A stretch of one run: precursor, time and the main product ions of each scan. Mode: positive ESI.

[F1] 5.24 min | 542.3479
# mz;Abund
104.106;276
146.981;284
176.994;25
184.074;67
337.274;174
439.219;36
483.249;999
484.254;294
485.253;31
502.327;27

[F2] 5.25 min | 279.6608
# mz;Abund
95.086;250
104.104;595
112.993;217
125.000;384
130.998;260
154.940;229
184.073;999
190.962;909
198.965;351
216.979;941

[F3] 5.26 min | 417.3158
# mz;Abund
106.050;469
107.085;86
116.034;370
135.117;128
145.060;999
163.071;160
219.211;250
237.222;723
238.227;117
266.250;471

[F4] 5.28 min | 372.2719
# mz;Abund
107.048;104
123.042;999
131.047;353
137.025;217
145.066;225
149.061;294
163.074;176
175.078;143
240.272;94
250.219;164

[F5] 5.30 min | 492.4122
# mz;Abund
104.085;88
104.106;999
132.102;270
165.091;213
178.050;64
179.068;116
196.064;55
437.195;53
489.349;83
490.346;98

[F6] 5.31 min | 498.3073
# mz;Abund
98.984;105
144.083;93
155.011;115
165.092;72
173.019;117
313.275;999
314.282;175
325.276;79
326.268;185
337.272;80

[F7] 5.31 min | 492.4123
# mz;Abund
104.106;999
132.102;291
133.104;57
165.089;177
179.070;55
190.961;69
196.061;60
472.321;49
490.325;51
490.354;80

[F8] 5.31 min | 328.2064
# mz;Abund
98.061;32
100.075;34
103.053;511
131.048;999
132.051;110
135.048;33
152.109;74
161.060;199
167.143;58
185.059;41

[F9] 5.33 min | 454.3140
# mz;Abund
95.085;43
97.100;24
98.983;77
109.100;39
155.011;193
239.237;47
257.248;109
282.278;61
313.273;999
314.277;208

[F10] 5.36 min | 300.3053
# mz;Abund
93.067;63
109.100;67
138.125;62
238.251;87
254.282;333
266.294;60
270.160;55
282.280;999
283.283;185
284.297;336

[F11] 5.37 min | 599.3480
# mz;Abund
98.983;43
109.100;41
149.137;42
155.010;219
173.022;51
261.035;51
265.250;58
335.073;47
339.289;999
340.293;268

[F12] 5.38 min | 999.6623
# mz;Abund
187.149;529
191.180;350
201.163;534
203.181;394
235.133;588
391.299;395
437.305;999
439.321;404
453.298;343
481.294;420

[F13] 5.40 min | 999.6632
# mz;Abund
187.148;244
201.163;463
203.180;207
235.134;475
391.299;411
435.291;225
437.305;999
438.311;356
455.316;273
481.291;299

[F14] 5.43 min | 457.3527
# mz;Abund
98.983;443
119.087;146
149.096;390
155.010;745
175.154;133
177.160;161
203.178;141
282.279;156
313.272;999
314.277;381

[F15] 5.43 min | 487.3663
# mz;Abund
143.081;284
145.099;474
157.101;313
175.149;352
187.145;400
196.058;374
257.249;371
313.273;480
337.272;776
485.322;999

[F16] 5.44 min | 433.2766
# mz;Abund
121.103;589
135.082;799
147.116;696
151.074;623
161.131;999
165.087;842
175.113;832
215.180;546
255.217;573
331.223;723

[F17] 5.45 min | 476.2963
# mz;Abund
149.098;180
165.090;999
176.989;130
195.002;226
196.062;105
251.027;198
313.275;319
314.274;193
415.216;234
433.228;572

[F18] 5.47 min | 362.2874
# mz;Abund
86.096;219
95.085;196
107.047;166
112.076;620
123.042;999
137.060;220
155.123;123
211.150;152
337.208;203
339.221;169

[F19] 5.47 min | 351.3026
# mz;Abund
98.977;502
109.100;368
116.988;356
158.993;401
165.090;290
177.007;655
244.923;449
309.291;999
310.291;302
333.240;529

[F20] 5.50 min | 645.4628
# mz;Abund
203.052;999
204.057;126
219.019;17
319.224;17
321.154;26
349.236;30
365.196;29
465.370;446
466.372;111
622.025;30

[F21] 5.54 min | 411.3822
# mz;Abund
129.075;81
149.097;912
150.097;91
174.106;105
175.112;293
188.115;102
189.128;999
190.130;161
190.969;93
203.143;148

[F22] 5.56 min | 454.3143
# mz;Abund
95.085;18
98.984;18
155.011;34
173.021;19
239.237;33
282.279;198
283.282;39
313.274;999
314.277;194
315.280;26

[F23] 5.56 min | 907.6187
# mz;Abund
216.063;62
282.279;73
313.274;999
314.277;190
393.240;95
436.283;257
437.286;50
454.293;761
455.297;158
456.300;27

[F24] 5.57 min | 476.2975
# mz;Abund
165.091;431
195.003;250
308.945;96
313.274;564
314.275;122
353.265;87
415.221;130
433.232;999
434.235;217
467.210;85

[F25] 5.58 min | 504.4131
# mz;Abund
100.074;25
104.106;999
105.107;43
132.102;305
133.103;32
184.076;32
268.306;55
426.259;39
501.361;206
502.362;145

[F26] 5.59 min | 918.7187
# mz;Abund
198.052;42
216.064;36
282.282;76
313.274;999
314.278;205
393.240;73
436.282;187
437.283;41
454.295;552
455.300;84

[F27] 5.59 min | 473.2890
# mz;Abund
161.131;265
165.090;247
196.061;408
255.212;939
313.272;507
365.284;355
394.313;336
412.322;901
413.322;235
433.232;999

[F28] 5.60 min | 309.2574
# mz;Abund
79.052;217
81.068;514
91.054;642
93.070;711
95.085;999
105.069;375
107.087;559
109.100;492
121.101;261
135.115;225

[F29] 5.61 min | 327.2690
# mz;Abund
91.054;384
93.069;400
95.085;999
105.069;313
107.085;574
109.101;548
119.085;293
121.102;385
133.101;205
135.044;216

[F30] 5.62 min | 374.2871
# mz;Abund
107.047;45
123.043;999
124.047;77
131.049;36
133.064;35
137.059;41
145.065;47
149.060;114
163.075;192
301.180;91

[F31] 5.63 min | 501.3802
# mz;Abund
104.106;268
124.995;101
184.073;999
185.078;497
186.079;264
203.069;556
337.271;445
338.275;113
498.333;372
499.342;774

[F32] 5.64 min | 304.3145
# mz;Abund
91.054;605
92.057;52
145.103;40
157.113;42
161.130;67
212.200;91
212.238;999
213.240;196
267.167;92
268.166;50

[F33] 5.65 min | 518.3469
# mz;Abund
86.096;28
104.106;293
146.981;207
156.137;79
313.273;222
314.280;63
459.248;999
460.253;269
461.252;26
478.328;42

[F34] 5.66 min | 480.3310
# mz;Abund
95.085;57
109.099;37
137.096;33
165.091;999
166.095;125
167.096;37
205.123;58
308.292;58
339.290;425
340.292;138

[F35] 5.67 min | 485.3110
# mz;Abund
95.084;22
98.983;55
109.100;22
155.010;133
173.021;56
239.235;37
257.245;21
313.274;999
314.277;195
315.279;24

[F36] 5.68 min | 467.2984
# mz;Abund
149.095;973
150.099;120
155.012;121
174.104;55
175.111;206
176.114;47
189.127;999
190.131;202
203.142;138
313.274;107

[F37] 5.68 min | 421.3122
# mz;Abund
110.068;360
151.076;588
165.092;818
189.130;288
192.957;284
205.120;302
385.329;461
401.358;334
403.367;322
419.277;999

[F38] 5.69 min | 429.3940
# mz;Abund
137.059;43
145.060;64
149.096;999
150.099;94
174.103;51
175.112;90
189.127;565
190.131;89
203.142;102
427.283;54

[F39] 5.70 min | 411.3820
# mz;Abund
149.096;707
150.098;52
157.103;48
174.104;126
175.111;271
189.128;999
190.130;101
201.128;48
203.144;288
231.176;59

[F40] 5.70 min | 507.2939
# mz;Abund
176.992;312
195.003;999
196.009;39
269.041;113
313.273;576
314.280;224
415.218;137
416.222;42
433.236;42
489.261;73

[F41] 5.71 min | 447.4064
# mz;Abund
109.101;50
121.100;62
123.118;50
149.095;999
150.097;91
175.111;161
189.127;986
190.132;128
203.142;186
411.362;68

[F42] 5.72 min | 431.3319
# mz;Abund
106.049;132
145.061;350
149.095;999
150.099;144
175.111;139
189.127;653
203.145;162
233.226;125
255.212;144
280.263;124

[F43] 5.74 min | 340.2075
# mz;Abund
103.053;266
112.075;703
131.048;999
132.050;72
136.072;101
138.089;280
161.062;178
164.105;287
179.131;351
187.078;92

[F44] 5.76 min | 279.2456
# mz;Abund
93.070;220
95.085;999
96.089;152
105.068;132
107.082;266
109.100;298
119.087;151
121.101;148
131.087;173
135.116;163

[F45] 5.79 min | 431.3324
# mz;Abund
106.049;382
116.033;240
145.061;999
149.095;86
149.132;105
163.069;107
233.225;186
251.236;168
280.266;315
298.272;83

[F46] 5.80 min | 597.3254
# mz;Abund
135.046;132
161.062;78
169.063;162
199.079;157
201.057;704
202.058;119
227.070;821
286.144;999
287.145;240
312.155;163

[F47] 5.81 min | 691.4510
# mz;Abund
123.042;66
217.159;42
257.151;999
258.153;152
275.158;108
335.186;41
357.204;676
358.209;126
359.254;33
689.442;35

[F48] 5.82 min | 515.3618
# mz;Abund
185.069;27
241.121;30
340.308;43
374.153;28
479.311;38
497.256;35
497.324;999
498.326;335
499.329;74
513.355;107

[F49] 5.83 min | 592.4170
# mz;Abund
115.085;42
157.097;94
158.082;62
182.093;139
199.119;196
200.105;71
217.129;999
218.133;91
261.103;59
320.140;75

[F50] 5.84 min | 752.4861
# mz;Abund
162.022;137
165.092;286
179.048;507
180.050;45
233.059;155
308.092;999
309.094;151
310.087;53
427.359;42
428.360;28

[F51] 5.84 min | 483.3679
# mz;Abund
95.084;98
149.096;90
165.090;388
166.097;106
308.300;249
309.294;127
313.278;150
339.289;999
340.290;274
341.302;91

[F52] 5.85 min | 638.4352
# mz;Abund
134.060;999
135.062;100
152.071;844
153.070;82
187.153;41
201.164;61
205.160;46
231.138;56
307.227;38
343.220;51

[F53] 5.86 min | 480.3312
# mz;Abund
95.085;60
109.102;68
135.116;43
137.097;46
165.091;962
166.095;105
265.251;51
308.296;285
339.289;999
340.292;214

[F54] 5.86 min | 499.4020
# mz;Abund
165.088;308
184.073;869
264.269;230
337.272;598
339.290;461
415.318;355
459.249;999
469.363;741
475.212;301
497.359;424

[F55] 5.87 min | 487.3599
# mz;Abund
159.118;163
173.135;202
175.147;179
177.164;999
178.164;243
187.148;331
189.163;196
247.169;342
337.273;532
338.277;204

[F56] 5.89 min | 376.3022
# mz;Abund
95.084;48
123.043;999
124.048;69
131.049;63
137.059;47
145.063;63
149.059;166
163.077;169
303.196;144
304.203;46

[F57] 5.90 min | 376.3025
# mz;Abund
107.049;101
123.043;999
124.046;75
131.050;46
137.060;45
145.064;58
147.081;55
149.061;125
163.077;171
303.194;95

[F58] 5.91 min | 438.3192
# mz;Abund
98.988;20
109.099;13
155.011;35
266.284;999
267.287;209
268.291;23
284.295;223
285.297;48
364.260;48
420.289;28

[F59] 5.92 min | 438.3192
# mz;Abund
98.983;20
155.011;47
266.284;999
267.289;185
268.293;14
284.295;204
285.298;37
364.260;53
420.287;25

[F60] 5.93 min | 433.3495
# mz;Abund
145.061;293
147.115;445
161.133;327
189.164;458
253.192;254
271.206;325
283.244;719
289.214;999
290.225;274
301.258;282

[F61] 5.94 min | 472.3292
# mz;Abund
98.985;310
119.089;118
134.062;168
155.010;829
160.041;132
165.092;779
178.049;495
196.060;999
197.065;140
372.254;116

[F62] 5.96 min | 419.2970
# mz;Abund
91.054;625
95.084;572
121.099;992
147.117;713
148.078;806
165.092;560
199.148;617
215.181;999
358.315;971
359.254;826

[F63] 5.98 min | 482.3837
# mz;Abund
86.095;98
104.106;785
105.108;35
125.000;248
165.091;199
166.063;38
166.098;55
184.073;999
185.074;55
339.291;62

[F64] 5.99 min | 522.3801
# mz;Abund
86.095;20
104.106;157
124.999;51
184.073;999
185.077;54
258.111;25
339.290;35
504.344;36

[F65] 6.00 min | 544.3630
# mz;Abund
86.095;27
104.107;300
146.981;226
176.992;18
339.290;184
340.294;53
485.263;999
486.266;241
487.272;40
504.344;35

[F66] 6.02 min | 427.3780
# mz;Abund
119.083;391
133.100;371
147.118;463
149.096;999
159.116;355
161.133;362
175.148;761
187.145;409
189.165;575
201.163;520

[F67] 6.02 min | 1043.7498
# mz;Abund
104.106;168
184.073;233
185.080;15
504.342;54
522.356;999
523.359;249
524.358;59
533.285;20
536.363;16
544.338;30

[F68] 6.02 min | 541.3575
# mz;Abund
104.106;458
144.082;158
146.982;214
184.072;100
216.977;63
248.240;60
339.288;223
485.265;999
504.281;60
504.343;65

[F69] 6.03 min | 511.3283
# mz;Abund
98.985;62
121.102;33
135.117;32
155.009;146
173.019;47
247.242;34
265.253;65
339.289;999
340.294;229
341.294;41

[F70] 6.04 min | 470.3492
# mz;Abund
85.028;657
98.983;888
119.087;299
131.084;285
133.101;412
144.100;329
145.100;349
155.010;999
189.163;491
327.290;721

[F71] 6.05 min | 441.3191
# mz;Abund
133.100;527
137.058;482
149.095;492
159.118;890
161.131;661
165.091;999
175.155;588
211.146;489
217.157;479
367.298;795

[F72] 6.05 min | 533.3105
# mz;Abund
176.992;312
184.077;106
195.003;999
269.039;104
339.288;583
340.294;138
441.239;166
476.219;48
515.266;61
531.383;71

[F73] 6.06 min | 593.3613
# mz;Abund
180.102;428
181.105;57
273.159;25
299.141;56
301.155;999
302.158;195
303.160;17
308.126;134
309.127;25
466.231;33

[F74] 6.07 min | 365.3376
# mz;Abund
169.100;293
170.108;506
171.117;379
183.116;267
184.124;279
196.125;296
211.149;999
252.187;315
283.242;454
309.254;246

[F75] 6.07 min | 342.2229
# mz;Abund
112.077;54
131.048;127
135.043;999
136.045;133
138.094;112
153.113;52
171.120;56
187.073;52
199.112;81
229.122;128

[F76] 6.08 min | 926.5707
# mz;Abund
274.086;227
339.290;181
371.140;693
372.141;182
456.227;224
484.221;999
485.221;226
597.305;592
668.345;260
739.378;208

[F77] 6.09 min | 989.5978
# mz;Abund
155.069;20
184.072;24
308.124;59
326.131;21
419.278;410
420.276;90
522.350;47
593.263;999
594.263;311
595.260;39

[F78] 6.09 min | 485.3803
# mz;Abund
105.071;472
110.061;467
155.009;579
173.131;563
184.074;451
187.036;999
192.102;415
321.276;935
322.275;384
339.270;671

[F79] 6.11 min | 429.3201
# mz;Abund
121.064;220
181.123;231
185.132;218
229.160;315
267.173;526
285.186;272
315.230;307
393.279;549
411.289;999
412.292;343

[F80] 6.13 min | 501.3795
# mz;Abund
105.069;107
173.031;70
176.995;93
177.129;97
317.231;84
327.290;212
335.253;119
340.297;100
469.366;72
499.373;999

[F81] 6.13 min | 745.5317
# mz;Abund
155.074;27
181.088;28
213.119;35
317.209;999
318.213;211
319.226;28
321.242;120
348.212;29
649.440;43
650.450;30

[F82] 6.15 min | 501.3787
# mz;Abund
98.981;84
155.015;56
176.994;117
177.095;59
240.272;70
327.292;340
328.288;110
335.256;113
498.367;56
499.374;999

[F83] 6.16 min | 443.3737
# mz;Abund
135.117;137
137.095;101
165.091;999
173.093;120
177.095;144
189.162;102
191.105;150
203.106;132
205.123;156
213.164;110

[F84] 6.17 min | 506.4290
# mz;Abund
104.106;999
105.109;56
132.102;310
133.104;20
462.421;12
503.361;34

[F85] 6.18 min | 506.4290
# mz;Abund
104.107;999
105.109;52
132.102;308
133.104;18

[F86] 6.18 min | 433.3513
# mz;Abund
137.058;330
147.116;323
159.116;591
161.131;291
189.163;381
253.194;848
255.210;289
271.206;762
283.244;290
397.310;999

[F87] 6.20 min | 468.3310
# mz;Abund
95.084;46
98.983;183
155.010;345
173.020;28
203.144;28
271.253;30
296.295;325
297.300;37
327.288;999
328.294;195

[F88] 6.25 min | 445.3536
# mz;Abund
123.080;52
133.100;49
151.075;999
152.079;131
177.090;48
183.116;40
191.106;417
205.126;105
399.330;39
429.385;41

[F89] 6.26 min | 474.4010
# mz;Abund
104.106;999
132.101;298
147.113;71
149.097;168
175.146;84
177.166;125
189.163;232
201.164;75
203.180;172
205.157;221

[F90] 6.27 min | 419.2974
# mz;Abund
109.100;188
137.060;510
147.117;269
165.093;231
177.088;229
191.108;285
321.147;183
351.186;191
357.243;347
417.263;999

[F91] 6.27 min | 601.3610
# mz;Abund
98.981;73
155.009;175
161.131;36
201.129;33
261.040;36
273.220;48
341.306;999
342.309;249
343.317;32
412.326;45

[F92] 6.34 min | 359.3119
# mz;Abund
95.085;453
107.084;595
109.101;408
121.101;602
133.101;340
135.116;999
147.118;371
149.131;867
163.149;369
189.164;297

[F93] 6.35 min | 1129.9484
# mz;Abund
163.147;56
195.138;70
245.226;61
249.184;60
323.273;165
341.284;262
342.286;57
359.294;999
360.298;255
377.306;59

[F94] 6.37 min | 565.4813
# mz;Abund
135.116;360
149.133;383
163.147;285
177.165;196
195.136;300
249.186;212
323.276;339
341.285;279
359.296;999
360.302;185

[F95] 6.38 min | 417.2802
# mz;Abund
95.086;204
135.114;234
137.060;999
147.116;246
177.092;689
191.107;234
215.182;197
315.233;450
357.234;246
370.311;425

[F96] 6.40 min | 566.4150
# mz;Abund
146.061;29
151.075;33
165.091;999
166.094;119
177.090;44
179.107;25
205.122;63
359.292;32
427.356;131
428.357;37

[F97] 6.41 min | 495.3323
# mz;Abund
98.984;458
155.011;999
156.015;68
165.088;37
173.022;98
184.077;48
229.051;56
335.259;38
353.306;74
433.261;67

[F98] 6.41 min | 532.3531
# mz;Abund
95.085;59
150.057;63
154.050;58
166.049;113
242.120;103
260.131;118
354.243;424
355.243;105
372.252;999
373.256;273

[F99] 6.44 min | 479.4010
# mz;Abund
109.101;39
149.095;169
165.090;999
166.097;57
171.079;46
177.090;49
203.107;64
205.120;183
228.180;36
231.139;68

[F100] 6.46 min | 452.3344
# mz;Abund
98.984;64
128.110;128
137.060;117
155.009;100
174.114;154
177.092;111
280.298;999
281.305;327
282.303;60
298.310;246

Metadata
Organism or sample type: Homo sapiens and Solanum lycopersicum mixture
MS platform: maXis
Extract: 70/30 methanol/water, SPE Oasis HLB
Material: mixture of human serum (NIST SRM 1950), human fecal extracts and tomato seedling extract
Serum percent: 0
Dataset: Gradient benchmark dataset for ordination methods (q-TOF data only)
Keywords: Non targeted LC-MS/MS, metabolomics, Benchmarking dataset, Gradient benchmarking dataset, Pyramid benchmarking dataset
